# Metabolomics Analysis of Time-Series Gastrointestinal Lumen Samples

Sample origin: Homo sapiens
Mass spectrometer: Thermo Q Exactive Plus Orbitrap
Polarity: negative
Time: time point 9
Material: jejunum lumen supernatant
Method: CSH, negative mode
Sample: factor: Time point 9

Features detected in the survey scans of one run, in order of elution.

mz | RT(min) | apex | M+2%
135.0343 | 10.86 | 3.2e5 | -
300.1253 | 10.86 | 1.4e5 | -
493.3594 | 10.86 | 7.7e4 | -
213.1332 | 10.87 | 1.8e5 | -
396.9704 | 10.87 | 1.1e5 | -
455.2491 | 10.87 | 8.1e4 | -
217.0381 | 10.87 | 7.8e4 | -
140.9842 | 10.88 | 3.4e5 | -
282.2511 | 10.88 | 1.6e5 | -
405.3028 | 10.88 | 1.5e5 | -
404.8959 | 10.88 | 7.6e4 | -
141.0093 | 10.88 | 2.4e5 | -
212.0961 | 10.89 | 2.7e5 | -
394.2619 | 10.89 | 1.3e5 | -
294.1787 | 10.89 | 7.6e4 | -
508.3737 | 10.89 | 7.3e4 | -
211.2260 | 10.90 | 3.1e5 | -
212.9267 | 10.90 | 3.1e5 | -
262.0202 | 10.90 | 2.2e5 | -
215.0812 | 10.90 | 7.2e4 | -
577.4133 | 10.90 | 2.1e5 | -
181.0081 | 10.90 | 2.1e5 | -
777.5906 | 10.90 | 1.3e5 | -
379.2675 | 10.91 | 2.7e5 | -
286.1108 | 10.91 | 2.5e5 | -
619.4603 | 10.91 | 2.3e5 | -
430.9678 | 10.91 | 8.3e4 | -
417.3208 | 10.91 | 7.8e4 | -
470.2675 | 10.91 | 7.4e4 | -
127.0361 | 10.91 | 7.4e4 | -
215.0035 | 10.92 | 3.8e5 | -
891.6771 | 10.92 | 3.7e5 | -
463.0113 | 10.92 | 2.6e5 | -
226.0535 | 10.92 | 1.6e5 | -
831.6560 | 10.92 | 1.5e5 | -
511.0158 | 10.92 | 1.5e5 | -
173.1168 | 10.92 | 7.9e4 | -
232.1693 | 10.92 | 7.5e4 | -
137.0260 | 10.92 | 2.5e5 | -
439.2828 | 10.92 | 2.1e5 | -
933.7243 | 10.92 | 1.9e5 | -
199.1693 | 10.92 | 1.8e5 | -
297.1523 | 10.92 | 1.4e5 | -
154.9947 | 10.93 | 1.5e5 | -
705.5517 | 10.93 | 1.4e5 | -
217.0073 | 10.93 | 1.1e5 | -
359.1525 | 10.94 | 1.8e5 | -
359.0305 | 10.94 | 1.5e5 | -
379.2792 | 10.94 | 9.8e4 | -
356.2798 | 10.94 | 8.4e4 | -
139.0055 | 10.95 | 5.2e5 | -
381.0082 | 10.95 | 5.1e5 | -
507.3721 | 10.95 | 3.2e5 | -
892.6787 | 10.95 | 3.0e5 | -
450.3136 | 10.95 | 2.3e5 | -
394.2867 | 10.95 | 2.0e5 | -
272.0952 | 10.95 | 1.6e5 | -
934.7277 | 10.95 | 1.5e5 | -
129.0542 | 10.95 | 1.3e5 | -
306.9548 | 10.95 | 8.3e4 | -
363.2562 | 10.95 | 8.1e4 | -
819.6382 | 10.95 | 2.4e5 | -
302.0878 | 10.95 | 1.4e5 | -
166.9925 | 10.95 | 8.5e4 | -
337.2350 | 10.96 | 1.6e5 | -
480.9884 | 10.96 | 1.3e5 | -
332.9947 | 10.97 | 2.0e5 | -
256.9563 | 10.97 | 7.5e4 | -
141.0470 | 10.97 | 2.9e5 | -
374.0129 | 10.97 | 2.1e5 | -
158.9703 | 10.97 | 7.7e4 | -
196.0238 | 10.98 | 7.7e4 | -
341.1266 | 10.99 | 1.1e5 | -
137.0260 | 11.00 | 2.4e5 | -
115.9192 | 11.00 | 1.9e5 | -
300.0086 | 11.00 | 1.4e5 | -
404.9508 | 11.00 | 1.4e5 | -
304.2102 | 11.00 | 8.0e4 | -
118.0283 | 11.01 | 2.1e5 | -
220.0192 | 11.01 | 1.3e5 | -
215.0811 | 11.02 | 7.7e4 | -
146.0234 | 11.02 | 7.6e4 | -
359.9974 | 11.03 | 7.8e4 | -
274.9708 | 11.03 | 7.2e4 | -
240.1049 | 11.04 | 7.7e4 | -
135.0343 | 11.05 | 2.8e5 | -
450.3140 | 11.05 | 2.0e5 | -
248.9962 | 11.05 | 2.0e5 | -
188.9704 | 11.05 | 1.6e5 | -
233.9230 | 11.05 | 8.5e4 | -
466.9721 | 11.05 | 7.3e4 | -
388.0285 | 11.06 | 2.4e5 | -
316.9835 | 11.06 | 2.1e5 | -
213.0891 | 11.06 | 2.0e5 | -
445.2202 | 11.06 | 1.5e5 | -
416.9528 | 11.06 | 1.5e5 | -
394.2621 | 11.06 | 1.5e5 | -
306.9547 | 11.06 | 1.3e5 | -
297.1522 | 11.06 | 7.4e4 | -
537.0154 | 11.06 | 2.7e5 | -
137.0261 | 11.06 | 2.5e5 | -
216.9957 | 11.06 | 8.9e4 | -
246.9803 | 11.06 | 7.5e4 | -
344.1345 | 11.07 | 3.9e5 | -
198.9743 | 11.07 | 1.5e5 | -
455.2487 | 11.07 | 8.2e4 | -
455.0488 | 11.07 | 7.7e4 | -
322.9475 | 11.08 | 1.3e5 | -
234.9809 | 11.08 | 8.1e4 | -
163.1114 | 11.08 | 2.4e5 | -
619.4601 | 11.08 | 1.7e5 | -
365.2664 | 11.08 | 1.3e5 | -
877.6609 | 11.08 | 8.1e4 | -
777.5904 | 11.08 | 7.6e4 | -
213.0147 | 11.09 | 7.4e4 | -
398.9856 | 11.10 | 2.8e5 | -
141.0454 | 11.11 | 3.2e5 | -
274.1804 | 11.11 | 1.2e5 | -
212.0212 | 11.12 | 6.9e5 | -
128.0031 | 11.12 | 2.4e5 | -
418.9119 | 11.12 | 8.5e4 | -
294.1786 | 11.12 | 7.9e4 | -
140.9854 | 11.12 | 3.7e5 | -
337.2354 | 11.12 | 1.1e5 | -
564.9870 | 11.13 | 1.4e5 | -
217.0077 | 11.13 | 1.1e5 | -
135.0344 | 11.14 | 2.2e5 | -
181.0080 | 11.14 | 1.8e5 | -
213.1330 | 11.14 | 1.5e5 | -
215.0815 | 11.14 | 1.3e5 | -
934.7259 | 11.14 | 8.3e4 | -
224.0222 | 11.14 | 2.6e5 | -
412.9657 | 11.14 | 1.6e5 | -
297.1521 | 11.14 | 8.0e4 | -
284.9896 | 11.17 | 4.2e5 | -
232.9783 | 11.17 | 1.7e5 | -
310.9014 | 11.17 | 1.3e5 | -
379.2792 | 11.17 | 7.9e4 | -
212.0960 | 11.18 | 2.5e5 | -
137.0260 | 11.18 | 2.4e5 | -
212.0415 | 11.18 | 8.2e4 | -
508.3482 | 11.19 | 8.0e4 | -
135.0343 | 11.20 | 3.0e5 | -
215.0810 | 11.20 | 8.0e4 | -
118.9680 | 11.22 | 2.0e5 | -
192.9572 | 11.22 | 1.9e5 | -
404.9505 | 11.22 | 8.0e4 | -
246.9803 | 11.22 | 7.8e4 | -
470.2672 | 11.23 | 7.5e4 | -
318.9794 | 11.23 | 7.2e4 | -
141.0218 | 11.23 | 2.7e5 | -
148.1116 | 11.23 | 1.9e5 | -
494.9685 | 11.23 | 7.7e4 | -
183.0319 | 11.23 | 7.3e4 | -
216.9957 | 11.24 | 7.8e4 | -
212.0996 | 11.25 | 2.0e5 | -
820.6412 | 11.25 | 1.5e5 | -
777.5914 | 11.25 | 7.5e4 | -
439.2822 | 11.26 | 2.1e5 | -
263.0118 | 11.26 | 2.4e5 | -
420.3219 | 11.27 | 2.4e5 | -
359.0302 | 11.27 | 1.4e5 | -
212.1095 | 11.27 | 1.1e5 | -
158.9703 | 11.27 | 7.4e4 | -
225.1095 | 11.27 | 7.3e4 | -
387.0616 | 11.28 | 2.3e5 | -
227.2007 | 11.28 | 8.6e4 | -
456.0156 | 11.28 | 7.7e4 | -
141.0229 | 11.29 | 2.6e5 | -
159.1011 | 11.29 | 1.6e5 | -
234.9810 | 11.29 | 7.7e4 | -
403.3055 | 11.29 | 7.3e4 | -
208.9335 | 11.30 | 1.8e5 | -
440.9479 | 11.30 | 1.8e5 | -
286.9109 | 11.30 | 1.3e5 | -
345.0146 | 11.31 | 4.3e5 | -
135.0344 | 11.31 | 2.5e5 | -
404.9503 | 11.32 | 1.3e5 | -
362.9808 | 11.32 | 3.1e5 | -
137.0259 | 11.32 | 2.1e5 | -
334.1055 | 11.32 | 1.8e5 | -
246.9803 | 11.32 | 1.2e5 | -
306.9545 | 11.32 | 7.8e4 | -
220.0189 | 11.32 | 7.7e4 | -
127.0025 | 11.33 | 9.3e4 | -
455.2490 | 11.33 | 7.7e4 | -
236.9704 | 11.34 | 4.7e5 | -
347.0102 | 11.34 | 1.4e5 | -
409.2900 | 11.34 | 7.9e4 | -
564.9879 | 11.34 | 7.6e4 | -
416.9524 | 11.35 | 1.3e5 | -
143.9900 | 11.35 | 1.5e5 | -
233.9231 | 11.35 | 7.5e4 | -
196.0238 | 11.36 | 7.7e4 | -
159.9775 | 11.37 | 1.2e5 | -
310.9014 | 11.38 | 8.3e4 | -
341.1265 | 11.38 | 7.3e4 | -
212.1002 | 11.39 | 2.7e5 | -
388.0285 | 11.39 | 2.5e5 | -
238.9678 | 11.39 | 7.3e4 | -
274.1804 | 11.40 | 8.2e4 | -
291.0429 | 11.41 | 3.3e5 | -
196.0238 | 11.41 | 1.3e5 | -
873.7026 | 11.41 | 1.3e5 | -
139.0055 | 11.41 | 4.5e5 | -
508.9838 | 11.41 | 2.3e5 | -
482.9846 | 11.41 | 2.2e5 | -
465.3242 | 11.41 | 2.2e5 | -
181.0081 | 11.41 | 1.9e5 | -
480.9880 | 11.41 | 1.7e5 | -
494.9686 | 11.41 | 1.4e5 | -
227.2007 | 11.41 | 1.4e5 | -
359.9973 | 11.41 | 8.0e4 | -
382.9144 | 11.41 | 7.5e4 | -
492.3608 | 11.42 | 4.9e5 | -
427.0173 | 11.42 | 2.6e5 | -
450.3140 | 11.42 | 2.6e5 | -
819.6373 | 11.42 | 2.5e5 | -
933.7240 | 11.42 | 2.5e5 | -
226.0896 | 11.42 | 2.4e5 | -
934.7275 | 11.42 | 2.4e5 | -
577.4134 | 11.42 | 2.1e5 | -
297.1522 | 11.42 | 1.9e5 | -
619.4603 | 11.42 | 1.9e5 | -
891.6769 | 11.42 | 1.9e5 | -
226.0534 | 11.42 | 1.6e5 | -
494.9196 | 11.42 | 1.5e5 | -
412.9166 | 11.42 | 1.5e5 | -
306.9545 | 11.42 | 1.4e5 | -
801.8424 | 11.42 | 1.4e5 | -
1001.8052 | 11.42 | 1.4e5 | -
418.9119 | 11.42 | 1.4e5 | -
232.9785 | 11.42 | 1.1e5 | -
143.0698 | 11.42 | 7.7e4 | -
172.0965 | 11.42 | 7.7e4 | -
440.9965 | 11.43 | 6.6e5 | -
507.3740 | 11.43 | 3.4e5 | -
284.2669 | 11.43 | 2.6e5 | -
348.9650 | 11.43 | 2.6e5 | -
344.9294 | 11.43 | 2.5e5 | -
211.2260 | 11.43 | 2.5e5 | -
448.9955 | 11.43 | 2.0e5 | -
370.2430 | 11.43 | 1.9e5 | -
405.3028 | 11.43 | 1.9e5 | -
445.3528 | 11.43 | 1.9e5 | -
337.2353 | 11.43 | 1.7e5 | -
482.3315 | 11.43 | 1.7e5 | -
777.5908 | 11.43 | 1.5e5 | -
564.9876 | 11.43 | 1.4e5 | -
705.5514 | 11.43 | 1.4e5 | -
396.9702 | 11.43 | 7.6e4 | -
508.3481 | 11.43 | 7.5e4 | -
135.0344 | 11.44 | 2.3e5 | -
292.0100 | 11.44 | 2.0e5 | -
359.1523 | 11.44 | 1.9e5 | -
384.9704 | 11.44 | 1.5e5 | -
127.0361 | 11.44 | 8.7e4 | -
148.1117 | 11.45 | 1.7e5 | -
300.1255 | 11.45 | 1.6e5 | -
213.1357 | 11.45 | 1.5e5 | -
356.2797 | 11.45 | 8.4e4 | -
160.9723 | 11.45 | 7.8e4 | -
550.9717 | 11.45 | 7.5e4 | -
115.9191 | 11.45 | 1.7e5 | -
394.2619 | 11.45 | 8.3e4 | -
508.3741 | 11.45 | 7.9e4 | -
212.9268 | 11.46 | 2.7e5 | -
262.0202 | 11.46 | 2.1e5 | -
156.9796 | 11.46 | 2.1e5 | -
233.1538 | 11.46 | 7.5e4 | -
469.2643 | 11.47 | 3.4e5 | -
497.0006 | 11.47 | 1.9e5 | -
138.0181 | 11.47 | 7.9e4 | -
332.2697 | 11.47 | 7.5e4 | -
212.0584 | 11.48 | 7.6e5 | -
212.0926 | 11.48 | 3.7e5 | -
212.0484 | 11.48 | 1.5e5 | -
274.9709 | 11.48 | 8.7e4 | -
364.9775 | 11.48 | 7.3e4 | -
522.9996 | 11.48 | 2.7e5 | -
508.9836 | 11.48 | 2.5e5 | -
139.0055 | 11.49 | 3.9e5 | -
276.9421 | 11.49 | 2.7e5 | -
212.1013 | 11.49 | 1.9e5 | -
316.9772 | 11.49 | 1.6e5 | -
511.0158 | 11.49 | 1.5e5 | -
508.9353 | 11.49 | 1.5e5 | -
304.2088 | 11.49 | 1.4e5 | -
234.9200 | 11.49 | 8.6e4 | -
455.0484 | 11.49 | 7.6e4 | -
463.0111 | 11.50 | 2.2e5 | -
444.9840 | 11.50 | 1.4e5 | -
116.9709 | 11.51 | 4.5e5 | -
220.9948 | 11.51 | 1.6e5 | -
456.0158 | 11.51 | 1.5e5 | -
146.0232 | 11.51 | 1.4e5 | -
430.9678 | 11.51 | 1.6e5 | -
141.0104 | 11.52 | 2.9e5 | -
215.0810 | 11.53 | 7.3e4 | -
212.0517 | 11.54 | 2.8e5 | -
426.9321 | 11.54 | 2.3e5 | -
308.9510 | 11.54 | 7.4e4 | -
495.0047 | 11.55 | 1.4e5 | -
316.9836 | 11.56 | 2.5e5 | -
137.0260 | 11.57 | 1.9e5 | -
341.1263 | 11.57 | 1.2e5 | -
551.0309 | 11.58 | 2.0e5 | -
359.0304 | 11.58 | 1.3e5 | -
215.0808 | 11.58 | 1.3e5 | -
188.9703 | 11.58 | 8.5e4 | -
306.0256 | 11.59 | 3.7e5 | -
413.0018 | 11.59 | 3.6e5 | -
537.0152 | 11.59 | 3.0e5 | -
497.0007 | 11.59 | 2.2e5 | -
482.3324 | 11.59 | 1.6e5 | -
820.6410 | 11.59 | 8.4e4 | -
404.9507 | 11.59 | 7.9e4 | -
135.0343 | 11.60 | 2.7e5 | -
302.0877 | 11.60 | 1.5e5 | -
350.9620 | 11.60 | 8.2e4 | -
466.9720 | 11.60 | 8.0e4 | -
590.9873 | 11.60 | 7.7e4 | -
176.9824 | 11.61 | 2.1e5 | -
160.9723 | 11.61 | 1.4e5 | -
455.0486 | 11.61 | 1.2e5 | -
129.9742 | 11.61 | 7.9e4 | -
330.9990 | 11.62 | 5.1e5 | -
141.0517 | 11.62 | 4.4e5 | -
213.0200 | 11.62 | 1.4e5 | -
262.9263 | 11.62 | 1.4e5 | -
396.9703 | 11.62 | 7.9e4 | -
373.0458 | 11.63 | 2.4e5 | -
210.9307 | 11.63 | 1.3e5 | -
158.9703 | 11.63 | 8.4e4 | -
126.0909 | 11.64 | 1.8e5 | -
242.9844 | 11.64 | 7.4e4 | -
146.0233 | 11.64 | 7.3e4 | -
157.0105 | 11.64 | 1.4e5 | -
220.0192 | 11.64 | 7.9e4 | -
551.0310 | 11.65 | 2.0e5 | -
306.9546 | 11.66 | 7.4e4 | -
215.0811 | 11.66 | 7.4e4 | -
135.0343 | 11.67 | 2.4e5 | -
579.0037 | 11.67 | 1.5e5 | -
412.9168 | 11.67 | 1.4e5 | -
118.9680 | 11.67 | 2.0e5 | -
245.0670 | 11.67 | 1.5e5 | -
212.0445 | 11.67 | 1.4e5 | -
305.0586 | 11.68 | 5.4e5 | -
280.9776 | 11.68 | 2.5e5 | -
480.9880 | 11.68 | 1.7e5 | -
196.0238 | 11.68 | 8.5e4 | -
213.0145 | 11.69 | 8.5e4 | -
1001.8046 | 11.70 | 1.5e5 | -
414.9976 | 11.70 | 1.4e5 | -
232.9786 | 11.70 | 1.1e5 | -
322.9475 | 11.70 | 7.4e4 | -
444.9832 | 11.71 | 1.8e5 | -
213.0889 | 11.71 | 1.7e5 | -
336.9088 | 11.71 | 7.5e4 | -
384.9703 | 11.71 | 2.0e5 | -
266.9621 | 11.73 | 2.0e5 | -
892.6802 | 11.73 | 1.4e5 | -
429.0129 | 11.73 | 7.3e4 | -
469.0276 | 11.74 | 6.5e5 | -
311.1677 | 11.74 | 4.5e5 | -
819.6380 | 11.74 | 3.5e5 | -
212.0994 | 11.74 | 2.8e5 | -
212.0518 | 11.74 | 2.2e5 | -
370.2432 | 11.74 | 1.9e5 | -
116.9270 | 11.74 | 1.6e5 | -
394.2622 | 11.74 | 1.5e5 | -
255.1529 | 11.74 | 7.5e4 | -
449.3112 | 11.74 | 7.4e5 | -
368.2459 | 11.74 | 3.7e5 | -
325.1833 | 11.74 | 3.3e5 | -
374.0129 | 11.74 | 2.2e5 | -
345.1374 | 11.74 | 8.1e4 | -
409.2434 | 11.74 | 8.0e4 | -
331.2663 | 11.75 | 6.6e5 | -
420.3219 | 11.75 | 5.0e5 | -
577.4131 | 11.75 | 4.0e5 | -
135.0343 | 11.75 | 2.8e5 | -
777.5913 | 11.75 | 2.7e5 | -
183.0319 | 11.75 | 1.9e5 | -
933.7245 | 11.75 | 1.8e5 | -
215.0087 | 11.75 | 1.6e5 | -
445.3523 | 11.75 | 1.6e5 | -
1002.8080 | 11.75 | 8.0e4 | -
168.0288 | 11.75 | 7.4e4 | -
298.1291 | 11.76 | 6.2e5 | -
316.1032 | 11.76 | 5.5e5 | -
205.1585 | 11.76 | 3.4e5 | -
820.6412 | 11.76 | 2.1e5 | -
533.4052 | 11.76 | 9.2e4 | -
217.0380 | 11.76 | 8.8e4 | -
435.3405 | 11.77 | 9.7e4 | -
225.1097 | 11.77 | 2.7e5 | -
274.1804 | 11.77 | 2.4e5 | -
300.1253 | 11.77 | 2.3e5 | -
